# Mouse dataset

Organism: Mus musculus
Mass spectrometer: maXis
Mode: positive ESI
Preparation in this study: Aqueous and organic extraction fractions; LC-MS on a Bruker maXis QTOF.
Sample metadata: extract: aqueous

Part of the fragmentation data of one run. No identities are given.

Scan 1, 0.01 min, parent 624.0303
393.968 3
413.974 2
415.971 2
455.985 2
475.991 3
477.987 5
540.004 12
558.015 5
622.028 100
624.030 3

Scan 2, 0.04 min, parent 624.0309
331.953 2
393.970 3
413.976 2
455.985 3
475.993 4
477.987 5
540.004 12
558.016 5
622.028 100
624.030 2

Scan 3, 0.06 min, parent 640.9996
378.962 60
393.977 69
433.496 51
518.008 61
538.007 64
582.017 48
602.020 100
603.019 52
622.036 56
639.238 47

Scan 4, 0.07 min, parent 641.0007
203.956 38
219.015 43
437.000 39
455.984 45
477.922 35
518.002 58
578.394 58
602.020 100
602.089 40
619.968 40

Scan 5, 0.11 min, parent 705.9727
107.962 12
284.961 12
404.923 13
602.018 40
622.029 13
644.007 100
645.000 15
657.945 12
657.980 13
678.010 18

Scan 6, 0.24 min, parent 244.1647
110.071 100
129.102 17
130.083 17
134.071 17
169.095 22
175.119 67
186.117 19
197.095 23
203.054 16
225.107 16

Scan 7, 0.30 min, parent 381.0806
112.041 19
114.068 20
156.080 27
164.116 19
201.936 25
203.052 100
227.071 23
263.115 21
379.119 43
381.081 21

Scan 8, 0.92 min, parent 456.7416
110.071 100
129.103 59
130.086 46
147.112 47
166.060 58
209.139 35
220.106 43
237.134 59
251.145 33
407.206 50

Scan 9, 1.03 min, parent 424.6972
120.080 100
136.074 25
140.082 21
158.093 24
173.055 19
175.116 24
255.142 31
272.170 19
288.078 15
343.206 27

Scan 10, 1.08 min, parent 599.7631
136.075 100
156.075 18
213.093 17
225.118 16
234.145 20
287.139 16
302.098 18
345.174 21
348.115 24
366.123 21

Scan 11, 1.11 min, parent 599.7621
129.100 22
136.075 100
203.065 16
235.148 16
243.111 16
244.093 23
302.092 21
344.192 16
348.116 23
373.137 16

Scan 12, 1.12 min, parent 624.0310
393.969 2
413.975 2
415.971 2
455.987 3
475.992 3
477.988 4
540.005 13
558.016 3
622.028 100
624.033 3

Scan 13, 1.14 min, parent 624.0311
393.971 2
413.977 2
415.971 2
455.987 2
475.992 3
477.988 5
540.005 11
558.016 4
622.028 100
624.033 3

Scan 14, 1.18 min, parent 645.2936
171.075 53
185.091 83
213.085 100
248.160 61
253.126 31
326.166 36
359.195 27
425.128 36
475.177 32
642.281 28

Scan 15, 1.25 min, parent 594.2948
138.055 39
143.080 40
173.089 47
197.127 43
239.137 57
256.165 36
284.157 52
340.186 100
355.192 41
368.182 34

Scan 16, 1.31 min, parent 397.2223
110.071 65
120.080 100
128.109 67
129.102 93
136.077 82
141.066 31
142.122 29
170.091 36
187.141 56
279.130 38

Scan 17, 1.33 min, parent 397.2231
110.071 65
120.080 100
128.105 26
129.104 28
136.076 39
187.143 22
249.123 21
252.107 24
255.149 25
272.177 26

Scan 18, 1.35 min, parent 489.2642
129.102 33
145.060 31
171.112 27
175.108 100
184.072 34
203.097 35
232.127 36
242.144 28
259.103 34
358.172 32

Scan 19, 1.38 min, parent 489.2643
129.100 70
171.111 77
175.107 100
184.070 45
202.080 76
232.127 68
259.104 87
301.148 45
358.169 67
376.181 52

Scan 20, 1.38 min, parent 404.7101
110.071 20
120.080 13
129.101 25
173.128 100
185.163 13
187.109 11
191.100 13
201.122 39
205.117 16
252.106 13

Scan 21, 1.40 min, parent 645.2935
183.146 31
185.091 54
196.059 29
213.085 100
248.160 36
308.160 21
326.172 31
506.242 19
621.270 20
645.292 40

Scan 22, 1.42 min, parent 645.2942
129.102 19
147.110 21
183.147 37
185.092 100
196.059 41
213.086 76
248.161 28
326.168 20
587.777 31
645.296 78

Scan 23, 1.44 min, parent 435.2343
140.069 58
147.112 30
185.094 28
203.103 100
217.089 28
231.097 48
244.165 65
296.157 31
325.186 57
396.219 32

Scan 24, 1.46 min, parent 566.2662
110.073 36
112.089 27
183.113 39
189.087 29
201.122 100
229.119 39
259.086 27
313.095 32
329.162 33
452.212 28

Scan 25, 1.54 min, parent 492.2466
104.053 21
120.079 32
129.100 21
130.049 65
147.075 100
187.145 30
197.127 42
205.097 22
215.138 21
278.116 39

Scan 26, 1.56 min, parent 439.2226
110.072 100
143.117 39
199.105 46
215.138 52
221.104 32
227.102 55
267.106 31
354.171 45
356.142 37
396.150 40

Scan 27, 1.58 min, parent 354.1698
110.070 46
120.079 34
129.102 100
130.089 73
136.075 79
159.109 35
166.086 49
171.053 37
175.117 65
180.112 38

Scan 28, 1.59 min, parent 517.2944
130.049 55
147.075 91
185.161 30
187.108 37
226.154 43
246.144 45
254.150 100
255.154 45
272.159 34
371.226 33

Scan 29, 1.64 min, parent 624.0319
331.954 2
393.971 2
413.973 2
455.986 3
475.993 3
477.988 5
540.004 11
558.014 4
622.028 100
624.029 2

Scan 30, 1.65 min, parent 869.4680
129.102 14
147.111 14
325.187 21
341.184 15
358.211 25
568.343 20
569.326 20
626.300 12
639.383 17
869.466 100

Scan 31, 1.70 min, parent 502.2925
129.101 19
157.098 29
158.091 20
175.120 21
185.091 22
200.139 23
215.138 22
274.141 22
302.169 58
502.295 100

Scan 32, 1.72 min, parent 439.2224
110.071 100
143.118 37
199.107 36
215.138 93
221.100 36
227.102 37
267.107 38
354.168 28
356.143 30
396.151 32

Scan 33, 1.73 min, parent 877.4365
255.130 14
352.194 20
356.143 15
493.208 28
494.211 18
635.311 15
663.304 28
664.305 23
707.328 17
877.437 100

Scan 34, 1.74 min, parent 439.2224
110.071 100
143.118 64
199.107 33
215.138 84
221.103 42
227.102 40
267.107 31
354.169 29
356.144 28
396.150 26

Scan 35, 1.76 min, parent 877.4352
215.136 12
255.133 14
352.193 15
356.146 14
493.197 14
635.306 25
663.307 52
707.332 25
708.316 13
877.437 100

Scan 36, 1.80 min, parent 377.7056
110.072 39
129.102 48
136.074 59
141.101 59
147.112 81
175.119 50
244.163 100
249.092 60
279.137 48
292.127 42

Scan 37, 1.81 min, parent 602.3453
126.090 39
186.081 37
189.122 77
214.153 45
226.118 36
272.159 43
290.170 100
343.193 54
361.204 45
584.338 51

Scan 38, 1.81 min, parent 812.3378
207.110 50
216.098 37
292.124 40
363.147 47
578.241 45
579.244 46
618.260 43
705.291 35
794.329 47
812.338 100

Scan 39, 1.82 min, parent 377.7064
110.070 60
129.102 68
136.075 70
147.113 58
244.165 100
249.083 54
266.110 61
279.134 37
280.137 43
284.122 64

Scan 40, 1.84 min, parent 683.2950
198.085 15
303.128 14
342.142 18
374.163 14
413.171 13
500.209 13
622.025 100
623.034 12
665.286 13
683.299 31

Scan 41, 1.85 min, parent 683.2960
141.067 14
198.086 15
216.100 14
253.116 14
267.103 13
397.167 13
413.177 13
500.210 13
622.026 100
683.295 23

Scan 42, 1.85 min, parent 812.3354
207.113 26
216.094 29
345.142 27
363.151 25
432.185 44
471.182 23
579.232 34
618.258 33
705.296 23
812.337 100

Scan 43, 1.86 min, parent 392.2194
110.068 26
129.102 26
136.061 23
142.062 37
158.089 24
184.069 42
195.040 42
195.110 21
238.120 29
244.165 100

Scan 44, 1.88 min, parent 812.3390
327.124 23
345.144 24
363.147 20
387.181 22
561.232 42
618.256 26
636.253 25
794.336 22
795.336 20
812.338 100

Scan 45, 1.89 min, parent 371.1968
110.071 51
113.073 12
124.039 14
130.085 14
141.064 13
143.114 19
155.081 22
156.076 100
187.141 26
284.159 17

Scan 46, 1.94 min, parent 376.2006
110.072 39
120.080 100
129.101 53
130.084 47
147.110 37
171.113 36
201.125 34
207.109 33
248.161 64
282.143 31

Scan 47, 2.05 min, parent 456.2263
120.080 79
129.101 35
159.113 57
175.117 35
177.101 100
178.102 34
187.106 36
243.105 38
255.145 35
341.186 28

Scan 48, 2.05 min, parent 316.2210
110.073 23
114.091 20
120.080 26
129.101 80
139.088 20
159.108 42
164.070 24
171.149 42
173.125 100
175.118 22

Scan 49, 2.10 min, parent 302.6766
129.102 100
130.086 74
141.099 92
147.111 54
157.133 55
169.099 36
183.110 37
186.123 59
228.133 32
278.147 30

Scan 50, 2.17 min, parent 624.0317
393.970 2
413.975 2
455.987 3
475.994 3
477.989 5
540.005 12
541.009 2
558.014 4
622.029 100
624.031 2

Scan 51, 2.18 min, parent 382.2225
101.072 22
110.072 68
120.080 46
129.102 100
136.073 36
156.077 92
169.132 43
215.138 26
268.129 28
269.157 27

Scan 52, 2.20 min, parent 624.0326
289.941 1
393.969 3
415.971 1
455.986 2
475.991 3
477.988 4
540.005 10
558.017 5
622.029 100
624.031 2

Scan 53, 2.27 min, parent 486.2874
110.071 64
129.101 77
141.101 62
169.094 100
187.107 85
197.128 65
199.108 60
217.080 43
231.102 45
268.167 82

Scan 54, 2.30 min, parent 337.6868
110.071 59
112.087 24
120.081 23
129.102 100
130.108 27
156.076 27
170.091 55
173.125 31
226.117 49
227.100 22

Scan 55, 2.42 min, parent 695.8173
129.102 100
185.091 32
213.085 76
248.158 32
326.169 41
327.139 24
339.199 21
350.184 25
454.218 24
695.811 34

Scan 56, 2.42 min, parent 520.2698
129.102 93
142.109 53
155.118 47
169.096 51
175.117 48
187.144 92
195.110 64
200.139 100
217.080 57
258.145 70

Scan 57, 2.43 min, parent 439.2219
110.071 100
120.082 78
129.101 79
136.075 61
143.114 54
156.073 46
175.119 52
215.135 52
227.104 51
231.096 53

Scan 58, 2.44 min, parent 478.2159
110.071 72
129.102 100
136.075 43
155.081 31
157.100 37
201.122 41
226.116 26
233.098 26
279.132 31
292.139 36

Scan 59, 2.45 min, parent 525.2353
104.054 59
110.072 57
127.086 88
129.103 100
147.111 74
173.092 92
187.143 68
209.089 54
232.138 64
342.166 63

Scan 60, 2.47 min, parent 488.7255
120.081 100
121.085 10
175.118 16
177.101 15
255.144 39
272.169 22
276.135 15
288.084 12
343.206 42
458.232 22
